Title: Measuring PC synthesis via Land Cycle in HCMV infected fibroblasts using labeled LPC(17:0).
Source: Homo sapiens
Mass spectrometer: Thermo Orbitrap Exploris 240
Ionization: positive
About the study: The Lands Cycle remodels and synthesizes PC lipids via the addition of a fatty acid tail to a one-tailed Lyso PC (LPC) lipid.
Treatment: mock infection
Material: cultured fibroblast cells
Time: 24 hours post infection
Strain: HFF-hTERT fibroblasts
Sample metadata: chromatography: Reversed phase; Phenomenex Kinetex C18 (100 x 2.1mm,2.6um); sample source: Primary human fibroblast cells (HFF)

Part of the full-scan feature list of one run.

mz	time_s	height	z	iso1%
916.5894	396	3.3e5	1	52
711.5406	396	2.7e5	1	37
921.5449	396	2.3e5	1	65
943.5270	396	8.2e4	-	-
899.5636	396	7.0e4	-	-
949.4995	396	4.6e4	-	-
639.5345	397	1.1e5	-	-
640.5381	397	7.3e4	-	-
512.5037	397	1.7e5	-	-
738.5485	397	1.4e5	1	56
562.5192	397	1.1e5	-	-
716.5667	397	9.5e4	-	-
1209.7824	397	6.6e4	1	71
726.5040	398	1.6e5	-	-
803.5980	398	5.6e4	-	-
768.5741	398	5.2e4	-	-
773.5297	399	1.2e5	-	-
790.2468	399	8.1e4	1	57
886.6207	399	5.7e4	-	-
529.4077	399	5.2e4	-	-
880.5895	400	5.5e5	1	47
603.5345	400	4.2e5	1	44
638.6555	400	3.2e5	1	43
706.5281	400	3.0e5	-	-
907.5268	400	1.7e5	1	55
624.6397	400	1.6e5	-	-
748.5115	400	1.3e5	-	-
342.9971	400	9.7e4	-	-
282.2790	400	9.2e4	-	-
225.1961	400	6.4e4	-	-
471.4044	400	6.0e4	-	-
806.5896	400	5.5e4	-	-
360.0279	401	4.9e5	-	-
885.5450	401	4.8e5	1	51
373.0441	401	3.7e5	1	30
565.5188	401	2.3e5	1	52
401.0755	401	2.2e5	-	-
863.5627	401	2.2e5	1	64
847.5292	401	2.2e5	1	44
357.0127	401	2.1e5	1	26
1235.7986	401	1.5e5	1	50
842.5737	401	1.3e5	1	49
371.0648	401	1.2e5	-	-
324.9864	401	9.3e4	-	-
466.1402	401	9.2e4	-	-
811.5449	401	8.3e4	-	-
225.0429	401	7.9e4	-	-
460.3057	401	7.4e4	-	-
513.5070	401	6.5e4	-	-
559.5170	401	6.4e4	-	-
770.4933	401	6.1e4	-	-
826.5520	401	5.7e4	-	-
734.5689	401	4.9e4	-	-
710.4725	401	4.6e4	-	-
1040.7077	401	4.9e5	1	60
1062.6900	401	3.6e5	1	57
766.5582	401	1.5e5	-	-
771.5136	401	1.3e5	1	50
727.5074	401	8.4e4	-	-
489.1461	401	7.3e4	-	-
469.3287	401	7.0e4	-	-
632.5279	402	3.9e5	1	42
928.5892	402	3.5e5	1	66
553.3896	402	2.5e5	1	32
933.5459	402	2.0e5	1	65
651.5343	402	1.1e5	-	-
779.5406	402	1.0e5	-	-
955.5267	402	8.3e4	-	-
688.4906	402	7.1e4	-	-
716.5219	403	3.6e5	1	47
822.5268	403	3.4e5	-	-
999.5140	403	2.7e5	1	56
993.4969	403	1.5e5	-	-
876.6388	403	1.3e5	-	-
878.6464	403	1.0e5	-	-
638.4988	403	8.0e4	-	-
882.5960	403	7.4e4	-	-
1067.5027	403	6.8e4	-	-
467.2621	403	6.5e4	-	-
558.4560	403	6.4e4	-	-
422.3397	403	6.4e4	-	-
721.4602	404	5.6e5	1	44
988.6838	404	1.9e5	1	68
844.5083	404	1.5e5	1	48
533.4507	404	9.3e4	-	-
1016.5043	404	7.6e4	-	-
402.2082	404	7.3e4	-	-
898.6215	404	6.9e4	-	-
866.4908	404	6.7e4	-	-
791.5975	404	5.2e4	-	-
697.5535	405	3.9e5	1	38
737.5559	405	2.1e5	1	59
799.5449	405	1.6e5	-	-
544.4570	405	1.2e5	-	-
341.3049	405	9.3e4	-	-
762.5054	405	8.4e4	-	-
1052.7077	406	3.2e5	1	60
341.2685	406	3.0e5	-	-
1074.6901	406	2.3e5	1	55
513.4146	406	1.6e5	1	50
710.5567	406	1.0e5	-	-
834.5261	406	7.0e4	-	-
660.4888	406	6.6e4	-	-
750.5046	406	5.5e4	-	-
551.3707	406	5.1e5	1	28
682.5608	406	4.3e5	1	44
895.5266	406	3.9e5	1	49
919.5266	406	3.9e5	1	53
520.5089	406	2.3e5	-	-
504.4047	406	1.9e5	-	-
750.5632	406	1.8e5	-	-
721.5851	406	1.7e5	1	48
829.5698	406	1.3e5	-	-
542.4260	406	1.2e5	-	-
676.4906	406	8.1e4	-	-
754.5368	407	4.8e5	1	53
1261.8141	407	3.2e5	1	62
691.5749	407	3.1e5	1	49
648.5226	407	2.3e5	-	-
612.5193	407	2.3e5	-	-
557.4520	407	2.1e5	-	-
1283.7968	407	1.7e5	-	-
596.5657	407	1.3e5	-	-
462.2656	407	8.9e4	-	-
377.1957	407	7.8e4	-	-
802.4901	408	2.9e5	-	-
855.5132	408	2.1e5	-	-
870.4777	408	1.6e5	-	-
805.5558	408	1.2e5	-	-
764.5336	408	1.1e5	-	-
923.5009	408	8.5e4	-	-
798.5626	408	6.3e4	-	-
729.5702	409	4.2e5	1	48
930.6049	409	3.7e5	1	62
935.5600	409	3.0e5	1	60
810.5336	409	2.3e5	1	59
653.5496	409	1.7e5	1	54
807.4947	409	1.1e5	-	-
490.2279	409	9.3e4	-	-
790.5945	409	8.2e4	-	-
804.5146	409	8.1e4	-	-
424.2175	409	7.8e4	-	-
642.3415	409	6.2e4	-	-
787.5260	410	3.7e5	1	50
741.5303	410	2.7e5	-	-
447.3469	410	1.9e5	-	-
772.6440	410	1.6e5	-	-
469.2196	410	9.9e4	-	-
771.6171	410	7.9e4	-	-
929.5173	410	6.5e4	-	-
738.5059	410	3.7e5	1	52
743.5864	410	9.6e4	-	-
484.3843	410	8.5e4	-	-
503.3558	410	7.2e4	-	-
783.5144	411	3.2e5	-	-
785.5117	411	3.1e5	1	30
726.0581	411	3.1e5	-	-
776.5791	411	3.0e5	1	71
918.6046	411	2.8e5	1	53
861.5300	411	2.2e5	1	65
923.5605	411	1.7e5	1	61
707.5865	411	1.5e5	-	-
760.4876	411	1.2e5	-	-
845.5075	411	1.1e5	-	-
771.5487	411	9.8e4	-	-
901.5723	411	9.1e4	-	-
363.1567	411	6.5e4	-	-
784.5078	412	3.5e5	-	-
532.4699	412	2.0e5	-	-
400.1811	412	1.5e5	-	-
748.5716	412	9.5e4	-	-
492.4773	413	4.9e5	1	35
702.5064	413	2.7e5	-	-
510.4880	413	2.3e5	-	-
664.5269	413	1.9e5	1	37
423.3807	413	1.7e5	-	-
1249.8133	413	1.5e5	-	-
733.5466	413	1.1e5	-	-
724.4879	413	9.5e4	-	-
427.1726	413	8.7e4	-	-
579.5344	414	3.5e5	-	-
856.5894	414	2.4e5	1	65
651.5666	414	2.3e5	1	49
839.5629	414	2.3e5	-	-
998.2873	414	1.8e5	-	-
806.4907	414	1.5e5	-	-
812.5874	414	1.4e5	-	-
817.5426	414	1.2e5	-	-
780.5735	415	3.1e5	-	-
861.5451	415	2.7e5	-	-
785.5292	415	2.7e5	1	51
569.4771	415	2.5e5	-	-
613.5145	415	2.1e5	-	-
856.6049	415	1.4e5	-	-
642.5297	415	1.2e5	-	-
1160.9318	415	1.1e5	-	-
793.5565	415	1.0e5	-	-
763.5464	415	9.7e4	-	-
676.4364	415	5.5e4	-	-
899.5605	415	5.4e5	1	56
668.5820	415	4.4e5	1	44
617.5500	415	3.9e5	1	51
877.5785	415	3.0e5	1	59
1054.7235	415	2.5e5	-	-
1076.7058	415	1.7e5	-	-
921.5417	415	1.6e5	-	-
821.5104	415	1.2e5	-	-
880.5058	415	1.2e5	-	-
786.5870	415	9.6e4	-	-
803.5375	415	9.5e4	-	-
833.5091	415	9.2e4	-	-
644.5728	415	9.2e4	-	-
702.5873	416	5.0e5	-	-
858.5238	416	2.8e5	1	55
540.5348	416	1.7e5	-	-
531.4237	416	1.2e5	-	-
368.3886	417	4.1e5	-	-
735.5694	417	3.3e5	-	-
782.5586	417	2.4e5	-	-
453.3936	417	2.2e5	1	32
668.6182	417	1.9e5	-	-
714.5059	417	1.9e5	1	31
734.5692	417	1.4e5	-	-
832.5062	417	1.0e5	-	-
798.5031	417	8.6e4	-	-
464.3732	417	7.2e4	-	-
892.6620	417	7.2e4	-	-
449.3963	418	3.7e5	1	26
385.3465	418	3.6e5	1	33
712.4879	418	3.6e5	1	40
965.6156	418	1.9e5	-	-
796.5068	418	1.8e5	-	-
427.4145	418	1.7e5	-	-
751.5714	418	1.5e5	1	67
444.4412	418	1.3e5	-	-
802.5344	418	1.2e5	-	-
1226.8077	418	1.1e5	-	-
881.5091	418	8.2e4	-	-
693.6131	419	3.6e5	1	43
734.4701	419	1.2e5	-	-
766.5948	419	1.0e5	-	-
713.5753	419	8.5e4	-	-
677.5821	419	5.3e5	1	39
530.4203	419	2.5e5	-	-
709.5464	419	2.3e5	-	-
820.5068	419	1.6e5	-	-
844.5880	419	8.3e4	-	-
490.3891	419	5.6e4	-	-
662.4999	420	2.7e5	1	45
1001.5305	420	2.6e5	-	-
990.6993	420	2.3e5	1	56
909.5421	420	2.3e5	-	-
612.5193	420	8.1e4	-	-
849.5427	420	7.9e4	-	-
558.4854	421	2.2e5	-	-
1488.8909	421	1.9e5	1	98
795.5586	421	1.4e5	-	-
815.7072	421	1.2e5	-	-
1194.8164	422	3.7e5	1	110
534.5242	422	3.3e5	-	-
712.5720	422	3.1e5	-	-
1483.9358	422	2.0e5	1	123
759.5625	422	1.7e5	-	-
834.2373	422	9.9e4	-	-
830.5681	422	9.3e4	-	-
768.5525	423	6.0e5	1	52
1466.9088	423	4.7e5	1	90
761.5846	423	4.6e5	1	69
736.5843	423	3.4e5	-	-
729.5235	423	3.3e5	-	-
1259.7965	423	3.3e5	1	84
800.5431	423	2.9e5	1	75
824.5424	423	2.4e5	1	40
816.5057	423	2.0e5	-	-
803.5567	423	1.7e5	-	-
489.4154	423	1.6e5	-	-
746.5112	423	1.5e5	-	-
341.3050	423	1.5e5	-	-
773.5838	423	1.4e5	-	-
827.5603	423	1.4e5	-	-
843.5844	423	1.4e5	-	-
420.2188	423	1.3e5	-	-
500.4824	423	1.2e5	-	-
743.5863	423	1.2e5	-	-
774.5270	423	1.1e5	-	-
579.5342	423	1.0e5	-	-
560.4790	423	8.0e4	-	-
865.6995	424	4.8e5	1	63
807.5849	424	4.7e5	1	45
813.5458	424	4.6e5	-	-
811.5995	424	4.1e5	1	41
655.5653	424	3.6e5	1	37
864.7044	424	2.6e5	-	-
915.5937	424	2.3e5	-	-
512.5035	424	2.3e5	-	-
492.4260	424	2.3e5	-	-
402.2082	424	2.2e5	-	-
359.2045	424	2.2e5	-	-
805.5738	424	2.1e5	-	-
447.3462	424	1.6e5	-	-
1309.8357	424	1.6e5	-	-
848.5625	424	1.6e5	-	-
767.5580	424	1.6e5	-	-
517.4464	424	1.4e5	-	-
511.3735	424	1.2e5	-	-
596.5656	424	1.1e5	-	-
835.5792	424	9.9e4	-	-
221.1172	424	9.9e4	-	-
460.3054	424	9.4e4	-	-
676.5263	424	9.1e4	-	-
798.5245	424	5.4e5	1	53
209.1171	424	4.9e5	-	-
496.3613	424	4.6e5	1	20
865.5911	424	3.2e5	-	-
937.5757	424	2.6e5	-	-
719.6274	424	2.6e5	1	46
575.5029	424	2.5e5	-	-
810.5239	424	2.5e5	-	-
531.4621	424	1.7e5	-	-
826.5579	424	1.5e5	-	-
660.6133	424	1.4e5	-	-
729.5779	424	1.3e5	-	-
870.5452	424	1.2e5	-	-
464.2641	424	1.2e5	-	-
790.5940	424	8.9e4	-	-
702.5060	425	4.3e5	-	-
678.5063	425	3.1e5	1	31
404.2067	425	3.1e5	1	34
611.1833	425	2.5e5	-	-
760.5846	425	2.1e5	-	-
860.5395	425	1.9e5	-	-
678.5425	425	1.7e5	1	70
395.3502	425	1.5e5	-	-
972.7325	425	1.2e5	-	-
425.1741	425	7.6e4	-	-
774.5031	426	5.2e5	1	56
818.5680	426	3.3e5	1	65
808.4851	426	2.5e5	-	-
576.4960	426	2.1e5	-	-
796.4853	426	1.7e5	-	-
807.5578	426	1.7e5	-	-
833.2402	426	1.4e5	-	-
800.5787	426	1.3e5	-	-
687.1998	426	1.3e5	-	-
521.3663	426	1.2e5	-	-
462.2657	427	8.2e4	-	-
358.3678	427	6.8e4	-	-
631.5654	428	4.1e5	1	53
903.5937	428	2.6e5	-	-
799.5448	428	2.4e5	-	-
644.5691	428	2.4e5	-	-
774.6594	428	2.0e5	-	-
377.2151	428	1.9e5	-	-
766.4749	428	1.8e5	-	-
393.2912	428	9.6e4	-	-
828.4713	428	8.1e4	-	-
599.5031	428	7.9e4	-	-
882.6206	428	4.2e5	1	47
794.5892	428	3.6e5	1	37
784.4855	428	3.4e5	1	36
904.6004	428	2.5e5	-	-
524.5036	428	2.5e5	-	-
760.4850	428	2.4e5	1	57
546.4855	428	2.0e5	-	-
812.4935	428	1.8e5	-	-
819.5578	428	1.3e5	-	-
913.5758	429	6.0e5	1	43
808.5740	429	4.3e5	-	-
394.3467	429	3.5e5	-	-
814.6032	429	2.9e5	1	56
839.5118	429	2.4e5	-	-
437.2726	429	2.4e5	-	-
892.5982	429	2.0e5	-	-
568.3630	429	1.9e5	-	-
274.2739	429	1.3e5	-	-
1068.7401	429	1.2e5	-	-
792.6100	429	1.2e5	-	-
828.5495	430	2.2e5	1	69
509.5040	431	2.0e5	-	-
802.5589	431	1.8e5	-	-
1335.8506	431	1.6e5	-	-
612.1806	431	1.4e5	-	-
422.2172	431	1.3e5	-	-
880.6019	432	4.3e5	1	50
743.6055	432	3.3e5	-	-
751.5895	432	3.2e5	-	-
842.6250	432	3.0e5	-	-
554.5504	432	2.9e5	-	-
725.5306	432	1.6e5	-	-
962.6759	433	5.0e5	1	62
709.5533	433	4.8e5	1	39
727.5907	433	4.3e5	-	-
540.5346	433	2.8e5	1	49
563.5029	433	2.6e5	-	-
865.5273	433	2.2e5	-	-
835.5039	433	8.9e4	-	-
804.5498	433	5.9e5	-	-
748.4851	433	4.8e5	1	47
816.5503	433	2.3e5	-	-
817.5537	433	2.2e5	-	-
